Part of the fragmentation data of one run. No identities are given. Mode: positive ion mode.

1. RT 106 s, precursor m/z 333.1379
{"mz_array": [333.1353, 291.9598, 275.1915, 269.1792, 167.0703, 151.0418, 150.0627, 149.0592, 148.0922, 105.0322], "intensity_array": [6, 6, 5, 7, 7, 5, 19, 100, 6, 25]}

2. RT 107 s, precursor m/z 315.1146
{"mz_array": [313.1274, 296.1429, 218.0685, 185.0761, 174.0373, 156.0747, 150.0606, 149.0596, 145.9275, 105.0329], "intensity_array": [6, 4, 5, 5, 5, 4, 10, 100, 5, 25]}

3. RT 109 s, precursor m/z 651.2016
{"mz_array": [585.0477, 485.5882, 459.0819, 339.1068, 338.1076, 337.1023, 309.9376, 235.1183, 160.9910, 151.0635], "intensity_array": [10, 10, 9, 15, 42, 100, 8, 11, 8, 9]}

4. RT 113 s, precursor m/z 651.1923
{"mz_array": [546.4927, 365.1364, 339.1093, 338.1064, 337.1037, 311.2901, 309.1295, 205.0483, 189.9739, 150.9828], "intensity_array": [7, 13, 8, 51, 100, 6, 6, 5, 6, 5]}

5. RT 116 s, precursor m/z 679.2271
{"mz_array": [517.9704, 366.1393, 365.9518, 365.1877, 365.1343, 339.1124, 338.1078, 337.1044, 163.0731, 153.0198], "intensity_array": [4, 24, 4, 5, 100, 8, 10, 42, 5, 5]}

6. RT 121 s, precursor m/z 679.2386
{"mz_array": [382.1158, 367.1382, 366.1394, 365.1339, 346.0792, 338.1047, 337.1016, 291.0908, 179.0139, 163.0688], "intensity_array": [5, 6, 25, 100, 6, 12, 55, 5, 5, 6]}

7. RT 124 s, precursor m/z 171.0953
{"mz_array": [171.0990, 169.0487, 153.0901, 141.0558, 132.0025, 126.0311, 125.0591, 123.0821, 109.0236, 95.0829], "intensity_array": [100, 52, 11, 30, 20, 11, 14, 11, 11, 11]}

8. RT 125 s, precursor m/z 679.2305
{"mz_array": [563.0743, 382.0651, 367.1406, 366.1356, 365.1344, 339.1068, 338.1090, 337.1018, 333.0082, 213.1001], "intensity_array": [7, 6, 12, 25, 100, 7, 10, 48, 8, 7]}

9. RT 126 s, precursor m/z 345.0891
{"mz_array": [223.0644, 215.1045, 185.0816, 164.0756, 163.0749, 153.0518, 148.1212, 108.0515, 106.0377, 105.0319], "intensity_array": [7, 6, 33, 7, 100, 6, 6, 6, 7, 37]}

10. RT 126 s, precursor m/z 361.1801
{"mz_array": [345.1255, 344.1585, 343.1488, 343.1013, 181.0479, 171.0965, 167.0690, 164.0790, 163.0743, 105.0316], "intensity_array": [9, 9, 13, 8, 17, 12, 21, 15, 100, 15]}

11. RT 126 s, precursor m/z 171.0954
{"mz_array": [171.0985, 169.0476, 162.0472, 153.0901, 151.0367, 151.0196, 150.0598, 141.0532, 125.0626, 111.0061], "intensity_array": [100, 12, 5, 7, 7, 5, 5, 21, 10, 14]}

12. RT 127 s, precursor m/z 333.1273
{"mz_array": [271.0908, 167.0700, 160.1244, 150.0622, 149.0590, 138.0635, 137.0586, 122.0346, 106.0389, 105.0333], "intensity_array": [12, 32, 8, 10, 100, 12, 25, 8, 7, 40]}

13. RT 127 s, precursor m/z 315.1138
{"mz_array": [251.0964, 227.0901, 209.0817, 197.0832, 176.1578, 171.0922, 150.0603, 149.0581, 147.0850, 105.0318], "intensity_array": [7, 8, 14, 11, 6, 8, 17, 100, 6, 44]}

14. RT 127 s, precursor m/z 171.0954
{"mz_array": [171.0985, 169.0877, 169.0498, 159.0620, 155.1075, 142.0455, 128.1013, 116.0513, 111.0815, 107.0867], "intensity_array": [100, 10, 10, 8, 9, 9, 8, 8, 8, 8]}

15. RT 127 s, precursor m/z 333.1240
{"mz_array": [196.0839, 167.0707, 150.9854, 150.0602, 149.0594, 137.0603, 123.0411, 106.0602, 106.0386, 105.0327], "intensity_array": [6, 18, 6, 26, 100, 33, 6, 7, 6, 26]}

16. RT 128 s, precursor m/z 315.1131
{"mz_array": [303.1742, 280.0844, 279.1386, 273.0815, 245.0341, 209.0808, 151.1100, 150.0633, 149.0592, 105.0334], "intensity_array": [8, 9, 9, 16, 9, 14, 7, 14, 100, 33]}

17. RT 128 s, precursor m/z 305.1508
{"mz_array": [303.2805, 285.2812, 273.1295, 273.1043, 265.1432, 149.0591, 138.0625, 137.0597, 123.0377, 122.0364], "intensity_array": [10, 14, 12, 14, 9, 11, 14, 100, 10, 38]}

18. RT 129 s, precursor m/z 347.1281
{"mz_array": [211.0747, 186.0859, 185.0804, 164.0768, 154.0569, 153.0554, 139.0372, 125.0604, 110.0352, 106.0336], "intensity_array": [11, 17, 100, 9, 8, 12, 13, 11, 15, 6]}

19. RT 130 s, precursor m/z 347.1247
{"mz_array": [227.0641, 211.0713, 186.0829, 185.0792, 155.0689, 154.0599, 153.0548, 139.0361, 125.0595, 110.0348], "intensity_array": [7, 6, 9, 100, 7, 12, 20, 18, 12, 7]}

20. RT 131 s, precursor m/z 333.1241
{"mz_array": [253.0692, 189.1308, 188.0668, 167.0680, 163.0712, 150.0623, 149.0595, 137.0584, 106.0418, 105.0326], "intensity_array": [6, 6, 9, 13, 6, 9, 100, 22, 6, 14]}

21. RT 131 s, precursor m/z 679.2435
{"mz_array": [653.2624, 534.1030, 473.6667, 367.1436, 366.1378, 365.1357, 338.1060, 337.1035, 287.0850, 146.0596], "intensity_array": [7, 7, 7, 14, 28, 100, 23, 43, 6, 6]}

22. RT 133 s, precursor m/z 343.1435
{"mz_array": [257.2454, 255.0816, 214.1259, 186.1243, 185.0788, 173.0918, 167.0637, 164.0790, 163.0744, 105.0337], "intensity_array": [6, 7, 6, 6, 6, 6, 6, 12, 100, 29]}

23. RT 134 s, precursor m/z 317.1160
{"mz_array": [281.0967, 263.0919, 227.0907, 209.0795, 197.0785, 194.0559, 167.0707, 150.0619, 149.0587, 105.0323], "intensity_array": [21, 19, 21, 53, 25, 23, 26, 21, 100, 18]}

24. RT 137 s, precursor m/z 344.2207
{"mz_array": [328.2083, 327.2000, 325.0890, 181.0508, 164.0803, 163.0748, 133.0828, 121.0651, 105.0320, 91.0547], "intensity_array": [6, 21, 4, 14, 17, 100, 13, 4, 21, 6]}

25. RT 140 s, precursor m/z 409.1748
{"mz_array": [357.2415, 286.0350, 236.9021, 225.1131, 224.1466, 221.0705, 211.0964, 165.0576, 145.0809, 114.0557], "intensity_array": [57, 62, 55, 100, 53, 53, 55, 57, 62, 60]}

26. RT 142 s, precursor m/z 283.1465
{"mz_array": [281.1718, 281.1334, 265.2486, 265.1430, 248.1310, 230.2116, 223.1327, 221.1237, 185.1085, 107.0837], "intensity_array": [21, 100, 29, 34, 24, 20, 25, 19, 21, 32]}

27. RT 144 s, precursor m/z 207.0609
{"mz_array": [207.0638, 176.0428, 175.0379, 164.0482, 149.0930, 149.0589, 148.0453, 147.0434, 119.0488, 105.0354], "intensity_array": [100, 17, 83, 14, 18, 12, 12, 39, 23, 11]}

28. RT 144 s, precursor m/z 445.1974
{"mz_array": [356.1862, 297.0674, 266.1439, 265.1419, 248.1320, 247.1325, 217.1255, 166.0757, 146.1028, 133.0652], "intensity_array": [8, 9, 18, 100, 15, 26, 13, 8, 15, 12]}

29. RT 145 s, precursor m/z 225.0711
{"mz_array": [208.0679, 207.0645, 192.0401, 176.0404, 175.0383, 147.0430, 121.0285, 119.0491, 118.0398, 117.0304], "intensity_array": [11, 100, 10, 6, 33, 11, 4, 9, 4, 4]}

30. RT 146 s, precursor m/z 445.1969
{"mz_array": [266.1460, 265.1422, 247.1291, 189.0879, 187.1146, 147.0391, 143.0882, 135.0748, 131.0887, 119.0892], "intensity_array": [24, 100, 22, 13, 17, 11, 11, 10, 10, 10]}

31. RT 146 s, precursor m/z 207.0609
{"mz_array": [207.0643, 192.0420, 176.0434, 175.0387, 164.0453, 163.9433, 149.0951, 147.0434, 121.0301, 119.0470], "intensity_array": [85, 16, 12, 100, 6, 6, 7, 44, 6, 23]}

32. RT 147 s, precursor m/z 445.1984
{"mz_array": [266.1474, 265.1425, 247.1311, 201.1282, 199.1088, 193.0833, 147.0819, 133.0629, 131.0828, 111.0445], "intensity_array": [12, 100, 20, 8, 7, 6, 5, 5, 5, 5]}

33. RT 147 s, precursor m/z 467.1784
{"mz_array": [367.1699, 355.1252, 354.1143, 287.0884, 267.1521, 225.0733, 207.0648, 181.0460, 159.0996, 131.0478], "intensity_array": [64, 71, 71, 69, 74, 67, 100, 79, 62, 67]}

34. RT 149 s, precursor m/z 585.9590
{"mz_array": [584.2496, 584.1802, 580.2952, 475.7517, 411.1662, 384.1413, 365.1313, 337.1069, 199.0699, 181.0511], "intensity_array": [58, 65, 77, 92, 58, 58, 73, 94, 79, 100]}

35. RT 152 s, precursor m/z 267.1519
{"mz_array": [267.1554, 265.1419, 265.1025, 250.1136, 249.1098, 225.0741, 207.0656, 191.1046, 189.1237, 128.0606], "intensity_array": [100, 19, 20, 23, 43, 10, 11, 8, 9, 10]}

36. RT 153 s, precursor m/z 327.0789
{"mz_array": [325.1646, 303.2852, 286.2819, 285.2775, 267.2654, 207.0612, 177.0536, 175.0376, 148.0468, 147.0430], "intensity_array": [35, 22, 37, 96, 22, 19, 19, 100, 22, 25]}

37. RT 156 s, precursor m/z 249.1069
{"mz_array": [231.1050, 221.1139, 207.0679, 204.0793, 189.0879, 188.0619, 173.0618, 161.0624, 159.0768, 155.0524], "intensity_array": [60, 49, 87, 71, 100, 51, 59, 70, 56, 57]}

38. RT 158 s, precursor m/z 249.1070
{"mz_array": [247.0891, 215.0723, 204.0765, 189.0909, 187.0741, 159.0801, 157.0641, 141.0676, 129.0705, 91.0546], "intensity_array": [53, 30, 35, 70, 54, 100, 29, 59, 33, 29]}

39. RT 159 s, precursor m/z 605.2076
{"mz_array": [603.2039, 602.7142, 602.2103, 365.1360, 267.1216, 251.1186, 250.1144, 167.0694, 163.0741, 98.9753], "intensity_array": [100, 21, 21, 56, 36, 46, 37, 22, 25, 25]}

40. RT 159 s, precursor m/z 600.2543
{"mz_array": [268.1288, 267.1222, 251.1235, 250.1140, 249.1113, 218.0898, 205.0839, 204.0763, 159.0793, 145.0657], "intensity_array": [11, 55, 8, 23, 100, 11, 12, 8, 15, 9]}

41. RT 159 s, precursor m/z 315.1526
{"mz_array": [297.1483, 280.1386, 279.1369, 225.0891, 211.0741, 151.0344, 150.0617, 149.0586, 115.0523, 105.0338], "intensity_array": [15, 31, 97, 22, 23, 14, 13, 100, 14, 31]}

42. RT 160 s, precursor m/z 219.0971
{"mz_array": [219.1004, 201.0913, 190.0959, 189.0897, 184.1009, 174.0673, 169.0623, 157.0626, 141.0698, 115.0560], "intensity_array": [100, 23, 13, 65, 14, 17, 16, 14, 15, 12]}

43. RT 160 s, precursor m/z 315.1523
{"mz_array": [295.1362, 281.1372, 279.1409, 259.1653, 253.1180, 150.0612, 149.0591, 107.0885, 107.0432, 105.0322], "intensity_array": [16, 13, 26, 10, 10, 15, 100, 15, 12, 59]}

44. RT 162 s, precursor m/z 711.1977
{"mz_array": [549.1589, 523.1009, 369.2239, 367.2067, 367.1640, 366.1389, 365.1342, 317.0461, 207.0671, 181.0488], "intensity_array": [46, 34, 48, 31, 41, 42, 100, 38, 40, 34]}

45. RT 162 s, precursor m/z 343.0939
{"mz_array": [341.1842, 323.0321, 182.0521, 181.0483, 173.0760, 163.0737, 161.0641, 117.0691, 106.0391, 105.0322], "intensity_array": [11, 8, 7, 41, 8, 100, 7, 7, 9, 30]}

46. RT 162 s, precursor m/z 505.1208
{"mz_array": [333.0988, 325.1781, 267.1596, 265.1397, 211.1674, 209.1520, 193.1549, 171.0783, 115.0536, 109.1029], "intensity_array": [28, 29, 28, 32, 100, 67, 35, 29, 29, 45]}

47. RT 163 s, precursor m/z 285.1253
{"mz_array": [285.1283, 283.1451, 265.1350, 251.1258, 207.0661, 175.0392, 171.0496, 141.0903, 135.1178, 132.0168], "intensity_array": [100, 8, 10, 14, 33, 14, 9, 12, 11, 8]}

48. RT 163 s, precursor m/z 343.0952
{"mz_array": [341.1897, 325.0912, 211.0963, 199.0588, 191.0296, 182.0508, 181.0488, 164.0762, 163.0746, 105.0323], "intensity_array": [17, 13, 12, 15, 21, 15, 71, 14, 100, 60]}

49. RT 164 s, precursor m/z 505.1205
{"mz_array": [505.1281, 503.1367, 453.2599, 283.1523, 267.1532, 265.1375, 265.1040, 211.1654, 209.1544, 133.0842], "intensity_array": [100, 15, 14, 17, 26, 15, 20, 25, 14, 16]}

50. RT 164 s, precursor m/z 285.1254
{"mz_array": [283.1474, 281.0287, 264.0239, 247.0587, 225.0733, 207.0638, 175.0384, 147.0450, 123.0393, 117.0921], "intensity_array": [44, 28, 26, 27, 39, 100, 35, 24, 35, 25]}

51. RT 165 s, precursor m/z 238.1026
{"mz_array": [219.1013, 192.1009, 163.0746, 145.0688, 129.0683, 121.0847, 120.0791, 109.0615, 105.0340, 103.0529], "intensity_array": [14, 78, 18, 12, 12, 29, 100, 12, 19, 16]}

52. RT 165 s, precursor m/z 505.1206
{"mz_array": [291.1225, 279.0934, 278.0846, 267.1604, 265.1402, 211.1678, 209.1596, 181.0441, 175.1418, 135.0777], "intensity_array": [49, 40, 43, 51, 100, 84, 43, 38, 49, 45]}

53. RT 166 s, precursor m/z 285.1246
{"mz_array": [283.1507, 179.0323, 173.1308, 167.0744, 159.1370, 134.0346, 123.0418, 121.0978, 111.0855, 95.0473], "intensity_array": [87, 69, 69, 64, 67, 77, 100, 67, 74, 67]}

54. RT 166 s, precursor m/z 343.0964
{"mz_array": [343.1014, 341.1948, 325.0877, 199.0595, 182.0507, 181.0481, 164.0815, 163.0753, 123.0065, 105.0319], "intensity_array": [15, 16, 16, 26, 19, 100, 15, 69, 15, 51]}

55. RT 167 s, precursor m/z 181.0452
{"mz_array": [181.0484, 179.0686, 172.0678, 171.0653, 163.1321, 161.0589, 153.0546, 147.0457, 119.0486, 107.0694], "intensity_array": [100, 23, 11, 15, 20, 19, 21, 12, 9, 19]}

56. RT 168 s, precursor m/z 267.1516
{"mz_array": [265.1405, 265.1049, 250.1135, 249.1474, 249.1116, 217.0856, 205.0882, 145.0664, 128.0600, 115.0535], "intensity_array": [65, 25, 26, 26, 100, 19, 18, 18, 22, 23]}

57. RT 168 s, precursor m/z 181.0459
{"mz_array": [181.0490, 179.0691, 163.1323, 161.0585, 153.0524, 147.0428, 138.0336, 123.0804, 119.0455, 107.0706], "intensity_array": [100, 30, 23, 26, 18, 32, 9, 10, 9, 17]}

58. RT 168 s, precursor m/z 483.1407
{"mz_array": [401.1395, 343.0958, 297.1145, 267.1603, 241.0704, 201.0592, 199.0618, 181.0488, 151.0386, 137.0587], "intensity_array": [9, 10, 8, 8, 13, 10, 12, 100, 10, 15]}

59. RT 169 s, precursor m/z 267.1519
{"mz_array": [265.1390, 250.1144, 249.1105, 219.1014, 206.0864, 190.0580, 187.0745, 173.0585, 141.0705, 131.0845], "intensity_array": [35, 14, 100, 7, 6, 6, 6, 6, 9, 6]}

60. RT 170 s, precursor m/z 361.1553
{"mz_array": [285.1162, 207.1009, 185.1175, 181.0852, 163.0740, 161.0621, 147.0439, 131.0505, 129.0668, 105.0320], "intensity_array": [10, 19, 12, 13, 100, 10, 12, 13, 12, 23]}

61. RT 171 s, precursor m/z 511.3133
{"mz_array": [343.1064, 298.1167, 271.0938, 268.1578, 267.1550, 199.0594, 195.0577, 182.0510, 181.0466, 169.0507], "intensity_array": [12, 6, 6, 21, 100, 7, 6, 7, 25, 6]}

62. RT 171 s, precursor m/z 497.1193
{"mz_array": [343.1008, 338.1063, 337.1034, 325.0863, 297.1444, 267.1538, 199.0585, 182.0518, 181.0492, 167.0680], "intensity_array": [27, 7, 16, 13, 5, 9, 19, 11, 100, 6]}

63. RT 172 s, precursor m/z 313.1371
{"mz_array": [295.0762, 259.1159, 253.0880, 237.0880, 225.0880, 211.0738, 159.0794, 151.0361, 149.0596, 105.0320], "intensity_array": [13, 15, 12, 13, 14, 20, 15, 22, 100, 51]}

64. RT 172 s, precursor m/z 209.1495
{"mz_array": [191.1424, 191.0683, 181.0809, 177.0537, 151.1130, 149.0579, 145.0268, 137.0949, 123.0780, 91.0519], "intensity_array": [27, 48, 23, 100, 17, 39, 21, 22, 18, 20]}

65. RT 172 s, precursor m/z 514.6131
{"mz_array": [514.6158, 343.0962, 271.0965, 268.1594, 267.1570, 186.1243, 182.0484, 181.0474, 151.0373, 129.1000], "intensity_array": [32, 29, 16, 32, 100, 15, 17, 25, 15, 15]}

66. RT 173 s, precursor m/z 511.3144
{"mz_array": [463.1804, 347.1537, 343.1013, 301.0994, 268.1603, 267.1556, 199.0687, 181.0484, 151.0365, 137.0576], "intensity_array": [7, 5, 9, 5, 14, 100, 6, 28, 7, 9]}

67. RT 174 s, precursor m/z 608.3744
{"mz_array": [543.6562, 383.1615, 365.1912, 365.1354, 337.0984, 321.1678, 268.1604, 267.1542, 266.1377, 249.1444], "intensity_array": [7, 8, 10, 20, 8, 11, 16, 100, 8, 9]}

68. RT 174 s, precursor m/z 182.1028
{"mz_array": [182.1030, 180.0721, 165.1334, 164.1361, 163.1322, 162.0631, 160.0783, 113.9622, 112.9943, 107.0696], "intensity_array": [6, 6, 10, 14, 100, 7, 6, 6, 6, 22]}

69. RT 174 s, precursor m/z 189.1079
{"mz_array": [189.1112, 172.1042, 171.1010, 153.0896, 143.1047, 135.0804, 126.1006, 125.0959, 107.0861, 97.0981], "intensity_array": [45, 11, 55, 23, 13, 12, 9, 100, 14, 15]}

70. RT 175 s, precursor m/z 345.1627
{"mz_array": [295.1288, 263.1073, 191.0339, 185.1124, 181.0495, 175.0800, 164.0737, 163.0747, 137.0589, 105.0324], "intensity_array": [8, 9, 22, 19, 15, 9, 12, 100, 27, 33]}

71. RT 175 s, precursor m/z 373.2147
{"mz_array": [212.1725, 211.1688, 209.1525, 193.1581, 185.1131, 175.1498, 137.0957, 133.1005, 119.0845, 109.1004], "intensity_array": [22, 100, 67, 42, 23, 35, 22, 51, 33, 31]}

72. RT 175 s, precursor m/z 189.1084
{"mz_array": [189.1110, 172.1029, 171.1008, 153.0891, 143.1054, 125.0957, 107.0855, 101.0931, 98.1024, 97.1007], "intensity_array": [67, 11, 73, 18, 12, 100, 17, 10, 9, 28]}

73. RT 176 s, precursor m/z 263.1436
{"mz_array": [245.1375, 228.1300, 227.1619, 227.1266, 217.0830, 209.1531, 189.1120, 171.1003, 135.0770, 125.0963], "intensity_array": [99, 22, 21, 100, 22, 37, 38, 50, 27, 35]}

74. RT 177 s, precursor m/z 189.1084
{"mz_array": [189.1121, 172.1028, 171.1003, 153.0917, 143.1030, 126.0986, 125.0957, 117.0655, 107.0825, 97.1000], "intensity_array": [43, 21, 52, 11, 22, 25, 100, 12, 49, 28]}

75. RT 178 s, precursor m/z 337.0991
{"mz_array": [335.1794, 335.1505, 317.8662, 301.1656, 237.0794, 226.1182, 223.0835, 145.0616, 123.0418, 106.0355], "intensity_array": [100, 37, 30, 54, 30, 33, 33, 46, 33, 33]}

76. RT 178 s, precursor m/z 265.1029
{"mz_array": [263.1289, 249.1430, 231.1323, 209.1165, 205.0842, 203.0667, 175.0721, 173.0579, 145.0627, 115.0535], "intensity_array": [99, 31, 61, 70, 100, 37, 34, 52, 34, 43]}

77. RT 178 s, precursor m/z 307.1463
{"mz_array": [307.1506, 305.1359, 299.1405, 291.1034, 264.0691, 263.1040, 244.1073, 152.0546, 133.0719, 125.0991], "intensity_array": [100, 11, 8, 9, 8, 16, 10, 8, 8, 8]}

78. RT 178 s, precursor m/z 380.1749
{"mz_array": [377.2225, 345.1889, 295.1991, 249.1424, 248.1393, 224.0630, 209.1538, 171.1026, 150.0660, 149.0575], "intensity_array": [10, 9, 9, 26, 100, 9, 9, 21, 17, 17]}

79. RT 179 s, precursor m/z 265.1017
{"mz_array": [263.1234, 249.1468, 217.0823, 209.1172, 205.0842, 191.1034, 190.0609, 173.0610, 143.0619, 115.0524], "intensity_array": [28, 24, 31, 51, 100, 16, 22, 32, 16, 25]}

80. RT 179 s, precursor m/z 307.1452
{"mz_array": [305.1350, 291.1017, 289.1476, 286.0783, 273.0968, 263.1050, 254.0820, 209.0819, 181.0784, 135.0701], "intensity_array": [100, 57, 57, 39, 47, 78, 35, 40, 39, 40]}

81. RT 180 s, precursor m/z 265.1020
{"mz_array": [249.1481, 245.0707, 217.0838, 209.1158, 205.0851, 203.0686, 190.0610, 173.0595, 145.0646, 119.0851], "intensity_array": [21, 15, 34, 26, 100, 20, 35, 80, 13, 13]}

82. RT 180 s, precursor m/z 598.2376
{"mz_array": [401.1577, 265.1064, 235.0993, 206.0876, 205.0844, 190.0600, 180.0843, 173.0591, 167.0683, 145.0628], "intensity_array": [33, 100, 30, 15, 47, 14, 28, 25, 32, 14]}

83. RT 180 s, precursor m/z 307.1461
{"mz_array": [307.1489, 305.1380, 273.1173, 263.1073, 223.1712, 216.1408, 206.0962, 155.0405, 135.1187, 111.0784], "intensity_array": [100, 14, 6, 6, 5, 6, 6, 5, 6, 6]}

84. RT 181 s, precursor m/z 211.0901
{"mz_array": [211.0922, 209.0789, 149.0577, 135.1180, 135.0803, 133.0986, 133.0720, 123.0772, 121.1011, 109.1004], "intensity_array": [100, 15, 19, 13, 14, 11, 9, 10, 12, 16]}

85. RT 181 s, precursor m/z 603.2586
{"mz_array": [433.1770, 416.1639, 415.1633, 365.1352, 263.0801, 245.0681, 228.0635, 227.0575, 209.0467, 191.0364], "intensity_array": [8, 23, 100, 9, 24, 35, 7, 42, 16, 7]}

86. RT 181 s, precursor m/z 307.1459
{"mz_array": [307.1503, 305.1344, 263.0737, 252.1678, 245.0715, 233.0984, 221.1532, 194.0677, 183.1445, 163.0712], "intensity_array": [100, 31, 8, 7, 11, 7, 6, 6, 7, 7]}

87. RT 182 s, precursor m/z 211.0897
{"mz_array": [211.0930, 193.1540, 191.1017, 175.1475, 165.0875, 163.1118, 149.0581, 145.0281, 135.1145, 121.0635], "intensity_array": [100, 18, 15, 12, 12, 14, 25, 15, 12, 16]}

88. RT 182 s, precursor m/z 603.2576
{"mz_array": [433.1754, 416.1688, 415.1629, 365.1334, 265.1348, 263.0787, 246.0761, 245.0676, 228.0648, 227.0578], "intensity_array": [10, 21, 100, 19, 13, 17, 10, 16, 10, 31]}

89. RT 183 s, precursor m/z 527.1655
{"mz_array": [343.1021, 337.1088, 325.0898, 199.0596, 185.0802, 182.0522, 181.0485, 153.0530, 125.0586, 110.0376], "intensity_array": [20, 10, 12, 10, 19, 12, 100, 16, 7, 5]}

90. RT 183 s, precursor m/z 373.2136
{"mz_array": [212.1709, 211.1688, 193.1576, 191.1410, 175.1476, 135.1159, 133.0987, 119.0829, 109.1007, 107.0854], "intensity_array": [18, 100, 34, 16, 19, 34, 16, 11, 23, 8]}

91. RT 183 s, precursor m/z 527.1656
{"mz_array": [343.0999, 325.0920, 199.0589, 186.0843, 185.0798, 182.0511, 181.0492, 153.0529, 140.0453, 125.0589], "intensity_array": [36, 14, 21, 8, 27, 13, 100, 25, 7, 10]}

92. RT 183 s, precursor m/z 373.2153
{"mz_array": [212.1742, 211.1686, 193.1582, 175.1482, 153.1267, 135.1149, 121.1004, 119.0869, 109.1001, 95.0861], "intensity_array": [11, 100, 31, 10, 5, 30, 7, 7, 25, 7]}

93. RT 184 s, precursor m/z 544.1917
{"mz_array": [498.4926, 365.1191, 343.1060, 337.1033, 199.0563, 185.0810, 181.0484, 171.0704, 165.0889, 154.0618], "intensity_array": [10, 10, 28, 19, 14, 26, 100, 9, 9, 10]}

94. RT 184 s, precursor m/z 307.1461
{"mz_array": [307.1498, 305.1341, 289.1346, 270.1911, 253.1797, 251.2001, 184.1332, 151.0365, 127.0749, 113.0556], "intensity_array": [100, 15, 9, 7, 6, 7, 5, 5, 5, 5]}

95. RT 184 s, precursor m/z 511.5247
{"mz_array": [509.2678, 343.1005, 342.2136, 269.1336, 267.1570, 229.0516, 199.0612, 182.0517, 181.0481, 155.0729], "intensity_array": [17, 38, 11, 13, 15, 13, 25, 13, 100, 16]}

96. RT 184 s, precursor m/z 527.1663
{"mz_array": [343.1021, 325.0910, 199.0592, 186.0858, 185.0803, 182.0504, 181.0490, 154.0612, 153.0524, 125.0590], "intensity_array": [32, 17, 20, 9, 27, 16, 100, 6, 9, 10]}

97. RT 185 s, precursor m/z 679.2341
{"mz_array": [367.2036, 367.1582, 366.1378, 365.1918, 365.1329, 338.1086, 337.1042, 335.1761, 185.1165, 128.0674], "intensity_array": [12, 16, 21, 14, 100, 26, 60, 14, 12, 12]}

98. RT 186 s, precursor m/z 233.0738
{"mz_array": [217.1591, 197.0453, 197.0146, 185.1300, 185.0867, 161.0236, 142.1217, 115.0578, 105.0294, 96.9955], "intensity_array": [68, 65, 70, 62, 76, 65, 100, 81, 59, 62]}

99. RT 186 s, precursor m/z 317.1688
{"mz_array": [284.0961, 281.1307, 263.1600, 189.0896, 152.0644, 150.0611, 149.0596, 133.0616, 107.0484, 105.0329], "intensity_array": [9, 9, 9, 10, 10, 13, 100, 18, 43, 19]}

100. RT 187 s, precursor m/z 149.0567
{"mz_array": [149.0596, 131.0067, 130.0618, 125.9612, 125.0524, 113.9622, 107.0384, 106.0371, 105.0330, 101.9805], "intensity_array": [100, 2, 2, 2, 2, 2, 2, 6, 40, 2]}

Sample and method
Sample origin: Homo sapiens
Instrument: maXis
Study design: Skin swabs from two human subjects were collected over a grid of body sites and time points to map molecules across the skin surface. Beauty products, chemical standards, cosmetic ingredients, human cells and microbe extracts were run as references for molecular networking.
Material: skin swab
Data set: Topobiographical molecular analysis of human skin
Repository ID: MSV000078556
